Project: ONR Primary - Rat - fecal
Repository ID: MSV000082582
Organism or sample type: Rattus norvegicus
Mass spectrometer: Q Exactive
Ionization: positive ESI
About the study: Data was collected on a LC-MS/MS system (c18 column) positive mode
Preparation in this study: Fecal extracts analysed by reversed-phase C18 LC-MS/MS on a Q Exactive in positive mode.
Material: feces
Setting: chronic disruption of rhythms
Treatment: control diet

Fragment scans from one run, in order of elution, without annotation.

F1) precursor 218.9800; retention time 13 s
84.081	11
84.960	95
102.970	13
116.988	8
129.102	7
130.086	6
134.999	34
144.983	5
147.113	6
153.009	13
162.994	37
163.994	5
172.978	35
173.979	5
182.962	11
190.953	8
190.989	219
191.989	27
200.973	192
201.974	24
208.964	6
218.984	1000

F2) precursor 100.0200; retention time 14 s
56.965	23
58.954	34
58.998	555
59.999	41
77.008	395
78.009	30
82.014	1000
83.014	54
95.019	58

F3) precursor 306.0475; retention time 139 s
84.081	59
86.097	72
258.046	209
263.044	53
291.025	192
306.047	1000

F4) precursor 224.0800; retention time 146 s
67.055	85
93.070	20
125.015	849
126.019	25
138.995	42
151.031	45
153.069	36
154.078	41
163.031	103
165.010	41
179.062	622
189.047	94
206.074	130
207.057	1000
208.061	38

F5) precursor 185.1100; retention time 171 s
72.974	23
84.960	1000
86.097	145
102.970	178
120.981	39
125.986	29
126.091	21
143.086	24
143.997	171
157.102	33
162.008	118

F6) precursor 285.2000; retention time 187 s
95.085	403
131.085	472
211.148	578
215.119	924
239.179	1000
267.176	482
267.214	406

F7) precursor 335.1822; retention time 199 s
58.003	27
79.944	35
93.070	52
210.114	131
305.691	35
317.175	204
335.185	1000

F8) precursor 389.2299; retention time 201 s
87.904	43
134.097	79
215.142	43
353.246	55
371.112	53
371.219	67
389.234	1000

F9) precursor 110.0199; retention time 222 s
67.055	108
72.938	33
77.999	123
81.070	42
86.006	33
87.004	1000
88.005	46
90.948	27
96.009	86

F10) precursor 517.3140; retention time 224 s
82.118	60
91.912	59
120.081	60
129.912	62
130.050	69
213.071	60
287.949	60
290.831	66
313.926	68
394.982	69
465.772	72
499.303	80
508.110	68
517.317	1000

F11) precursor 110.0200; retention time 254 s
67.055	79
72.938	36
77.999	106
81.070	28
86.007	32
87.004	1000
88.004	58
90.948	23
96.009	89

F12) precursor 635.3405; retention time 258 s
91.914	26
140.069	30
148.074	184
202.084	526
204.064	128
206.079	219
216.045	20
327.169	147
331.163	1000
332.167	85

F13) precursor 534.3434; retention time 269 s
326.212	36
344.222	209
362.233	1000
363.237	94
411.224	27
429.230	36
447.241	243
448.245	57
465.251	309
466.254	28
488.266	26

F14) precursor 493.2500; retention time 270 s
81.070	120
429.231	490
447.241	1000
453.258	145
465.253	905

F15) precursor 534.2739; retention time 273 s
55.060	51
62.958	50
81.032	52
94.985	58
264.843	71
344.221	85
362.233	330
411.223	235
429.233	649
447.242	1000
448.246	89
465.254	897
466.255	215
488.431	59
493.250	277
511.258	754
512.261	110
529.261	80
534.275	69

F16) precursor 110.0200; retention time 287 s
67.055	102
72.938	37
77.999	101
81.070	32
87.004	1000
88.004	40
96.009	97

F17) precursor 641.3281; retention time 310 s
212.066	359
224.066	1000
225.070	48
315.168	172
337.150	600
338.154	45
349.150	96

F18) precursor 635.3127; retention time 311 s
91.913	70
180.103	31
224.060	186
242.070	29
254.071	31
331.134	142
343.138	38
349.144	1000
350.148	96
367.154	268
372.160	23
385.143	67
456.218	102
462.321	66
510.227	129

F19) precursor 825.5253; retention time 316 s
91.911	25
413.267	183
435.248	1000
436.252	122

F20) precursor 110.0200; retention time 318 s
67.055	98
72.937	36
77.999	109
81.070	25
86.007	26
87.004	1000
88.005	27
90.948	33
96.009	88
97.010	31

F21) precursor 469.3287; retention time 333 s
62.982	56
80.948	128
86.953	57
95.085	59
109.101	88
121.101	100
144.976	53
158.139	55
184.073	96
394.483	69
429.232	123
447.243	117
469.333	1000

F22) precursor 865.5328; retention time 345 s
80.948	1000
437.264	145
473.241	327
474.243	39

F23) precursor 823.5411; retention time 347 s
63.064	30
91.912	69
105.877	35
184.172	39
368.957	42
395.226	59
413.237	433
429.236	52
431.247	645
432.250	42
448.249	82
449.258	1000
450.263	57
467.270	67
544.328	40
725.975	55

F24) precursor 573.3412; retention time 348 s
146.058	211
148.073	228
184.074	30
202.084	1000
203.087	34
281.162	57
315.168	639
316.173	29
327.169	296
573.338	38

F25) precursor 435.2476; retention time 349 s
62.982	101
91.913	24
185.005	17
200.134	21
308.849	22
348.991	18
417.240	139
435.248	1000

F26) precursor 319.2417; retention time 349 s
52.019	50
82.921	56
93.070	99
95.086	96
107.085	86
145.101	81
154.197	67
157.101	97
159.117	99
185.134	99
209.133	87
211.149	143
216.144	68
223.149	165
225.163	89
277.196	103
319.244	1000

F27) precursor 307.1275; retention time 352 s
90.977	17
113.020	17
159.039	673
307.128	1000

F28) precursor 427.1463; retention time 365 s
81.070	28
91.909	27
93.070	22
95.086	32
121.102	26
123.117	24
149.096	298
187.148	22
359.160	1000
360.164	94

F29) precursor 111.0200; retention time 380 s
69.045	27
70.942	26
72.938	49
77.999	147
87.004	1000
88.004	353
89.002	102
90.948	26
96.009	137
97.010	187

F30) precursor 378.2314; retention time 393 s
243.090	214
261.101	92
319.194	380
320.197	20
337.205	1000
338.209	82
355.216	413
378.230	25
